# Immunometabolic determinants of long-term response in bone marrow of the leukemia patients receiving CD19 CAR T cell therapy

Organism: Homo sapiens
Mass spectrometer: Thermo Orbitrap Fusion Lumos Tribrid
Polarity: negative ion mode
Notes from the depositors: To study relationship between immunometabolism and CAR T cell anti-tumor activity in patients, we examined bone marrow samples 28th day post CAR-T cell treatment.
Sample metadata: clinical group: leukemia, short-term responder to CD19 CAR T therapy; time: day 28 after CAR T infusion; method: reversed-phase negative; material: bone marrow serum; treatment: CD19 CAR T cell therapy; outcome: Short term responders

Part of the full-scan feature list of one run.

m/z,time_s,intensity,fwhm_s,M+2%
450.3674,688,8.9e5,13,-
331.0006,688,8.9e5,131,-
223.0000,688,8.9e5,32,-
305.0230,688,8.3e5,74,-
509.0244,688,8.3e5,64,-
345.0158,688,7.8e5,89,-
314.9882,688,7.4e5,137,-
178.2970,688,6.9e5,5,-
461.0435,688,6.2e5,49,-
605.0264,688,5.9e5,20,-
278.9876,688,5.6e5,132,-
571.0222,688,5.6e5,28,-
516.9935,688,5.4e5,18,-
525.0560,688,5.3e5,18,-
417.0366,688,4.7e5,94,-
536.9997,688,4.6e5,3,-
449.0434,688,4.5e5,24,-
131.0350,688,4.4e5,35,-
515.0342,688,4.4e5,7,-
545.0437,688,4.3e5,8,-
441.0367,688,4.0e5,7,-
435.0274,688,1.0e6,115,-
409.0118,688,8.2e5,50,-
212.9978,688,5.1e5,31,-
231.0055,688,4.9e5,97,-
259.0009,689,1.3e6,129,-
188.9979,689,5.2e5,89,-
255.0260,689,5.2e5,38,-
553.0318,689,4.1e5,9,-
273.0165,689,1.1e6,75,-
186.9988,689,5.8e5,120,-
307.0189,689,3.7e5,9,-
159.0663,689,3.0e5,5,-
480.3098,690,1.3e6,20,-
403.0017,690,1.2e6,122,-
324.9917,690,1.0e6,131,-
209.0040,690,1.0e6,111,-
337.0293,690,8.2e5,53,-
535.4006,690,7.6e5,5,-
407.0143,690,7.3e5,58,-
854.5895,690,4.3e5,5,-
270.9813,690,4.1e5,68,-
221.0040,690,4.0e5,9,-
469.3900,690,4.0e5,3,-
495.0462,690,3.5e5,5,-
591.0098,690,3.3e5,5,-
574.4560,691,5.2e5,3,-
853.5793,691,4.6e5,6,-
675.0460,691,4.2e5,9,-
365.0044,692,9.6e5,141,-
210.9996,692,5.2e5,12,-
545.4213,692,4.9e5,8,-
547.0588,692,4.5e5,5,-
205.0093,692,4.5e5,70,-
128.9968,692,4.3e5,8,-
537.0384,692,3.9e5,13,-
528.9935,692,3.9e5,8,-
575.0353,692,3.6e5,8,-
356.9792,692,3.3e5,6,-
499.3795,692,4.9e5,3,-
402.9843,692,4.0e5,12,-
575.0537,692,3.9e5,19,-
286.9761,693,5.3e5,21,-
285.0165,694,2.8e5,4,-
581.2410,695,1.0e6,3,-
1167.5197,695,1.1e6,3,-
253.1346,695,4.8e5,2,-
597.0558,696,3.2e5,3,-
591.0285,696,3.3e5,13,-
518.9899,696,3.1e5,3,-
134.8946,697,1.3e6,6,-
563.4317,697,6.3e5,3,-
561.4141,697,5.7e5,4,-
651.0274,697,4.1e5,48,-
395.0331,697,3.3e5,8,-
659.0360,697,3.3e5,4,-
157.0506,698,4.6e5,16,-
159.0663,698,3.1e5,5,-
498.2894,698,3.0e5,3,-
475.3793,698,1.2e6,5,-
499.3795,698,8.1e5,3,-
613.0131,698,3.7e5,6,-
273.1342,698,3.2e5,4,-
515.0339,698,2.7e5,5,-
453.3953,699,1.1e6,3,-
461.3640,699,7.9e5,2,-
474.2862,699,7.1e5,5,-
467.3744,699,6.2e5,3,-
178.2958,699,5.4e5,10,-
613.4457,699,5.4e5,6,-
577.4824,699,4.8e5,2,-
231.0874,699,4.0e5,3,-
523.4365,699,3.9e5,5,-
311.1689,699,3.7e5,3,-
613.5051,699,3.4e5,3,-
596.4976,699,3.4e5,3,-
243.0874,699,3.1e5,2,-
393.2778,699,1.1e6,2,-
435.3482,699,6.8e5,4,-
557.4576,699,6.4e5,5,-
545.4212,699,5.5e5,3,-
437.3641,699,4.8e5,6,-
625.0501,699,3.1e5,8,-
621.0388,700,3.3e5,8,-
322.9772,700,4.0e5,22,-
569.4777,700,3.9e5,3,-
433.0299,702,2.9e5,4,-
162.9988,702,2.8e5,11,-
587.0362,702,2.4e5,3,-
603.0098,703,2.7e5,5,-
503.0343,703,2.7e5,9,-
345.2436,703,4.4e5,6,-
593.0254,703,3.7e5,10,-
581.0448,703,3.2e5,8,-
599.0153,703,3.1e5,10,-
851.5637,704,2.4e5,6,-
307.0189,704,3.2e5,32,-
441.0367,704,2.4e5,9,-
320.9794,705,3.3e5,6,-
518.9896,705,2.9e5,6,-
277.0099,705,2.6e5,4,-
545.4213,706,7.6e5,4,-
425.3642,706,1.2e6,5,-
441.3953,706,1.2e6,2,-
228.9939,706,4.1e5,8,-
639.0285,706,3.1e5,4,-
593.0061,706,2.9e5,7,-
659.0364,706,2.7e5,5,-
465.0551,706,2.7e5,7,-
615.4612,707,1.3e6,11,-
506.9902,707,2.8e5,5,-
577.4828,707,2.5e5,5,-
635.0165,707,2.4e5,3,-
280.9841,707,7.6e5,27,-
297.0169,707,2.6e5,7,-
390.9836,707,2.2e5,5,-
595.4350,708,3.7e5,3,-
423.3850,708,3.7e5,2,-
587.0360,708,2.6e5,5,-
162.9824,708,2.5e5,3,-
523.4365,708,2.9e5,4,-
216.9895,710,2.7e5,5,-
246.9816,711,4.7e5,77,-
266.8885,711,3.9e5,17,-
467.3743,712,6.9e5,2,-
174.9988,712,2.5e5,5,-
318.9824,713,7.3e5,124,-
593.0252,713,3.7e5,4,-
589.0128,713,3.2e5,14,-
521.4211,713,1.0e6,27,-
517.3879,713,9.3e5,5,-
493.3900,713,7.2e5,5,-
465.3588,713,4.3e5,2,-
525.0374,713,3.3e5,11,-
423.0269,713,2.9e5,18,-
344.9797,714,5.6e5,77,-
693.0364,714,3.2e5,15,-
575.0536,714,3.1e5,10,-
277.0101,714,2.9e5,7,-
253.0103,714,2.8e5,12,-
212.9976,714,3.7e5,54,-
433.0299,714,3.7e5,53,-
264.8907,714,3.3e5,9,-
390.9834,714,2.4e5,4,-
639.0287,715,3.5e5,11,-
665.0428,715,3.2e5,8,-
356.9792,716,3.7e5,55,-
591.0484,716,3.3e5,15,-
587.0362,716,3.2e5,4,-
395.0330,716,2.8e5,7,-
134.8946,716,8.2e5,4,-
451.3797,716,5.5e5,18,-
547.4370,716,4.6e5,11,-
391.0201,716,3.8e5,56,-
593.0061,716,3.7e5,11,-
599.0155,716,3.4e5,8,-
569.0055,716,3.2e5,10,-
465.0550,716,2.8e5,2,-
521.0439,716,2.8e5,9,-
645.0200,717,4.8e5,12,-
649.0323,717,3.7e5,2,-
625.0131,717,3.5e5,8,-
537.0383,717,2.7e5,12,-
659.0361,717,4.1e5,20,-
609.0182,717,3.8e5,24,-
421.0295,717,3.7e5,54,-
595.0024,717,3.6e5,4,-
531.0468,717,3.5e5,16,-
157.0506,717,3.2e5,7,-
573.0379,717,3.1e5,12,-
441.0364,717,2.8e5,13,-
102.9320,717,2.7e5,5,-
523.4365,718,4.9e5,3,-
319.0192,718,3.2e5,51,-
579.0089,718,3.2e5,18,-
173.0031,719,4.3e5,59,-
285.0164,719,2.6e5,13,-
397.3689,720,8.7e5,4,-
503.4106,720,5.9e5,12,-
159.0663,721,2.7e5,5,-
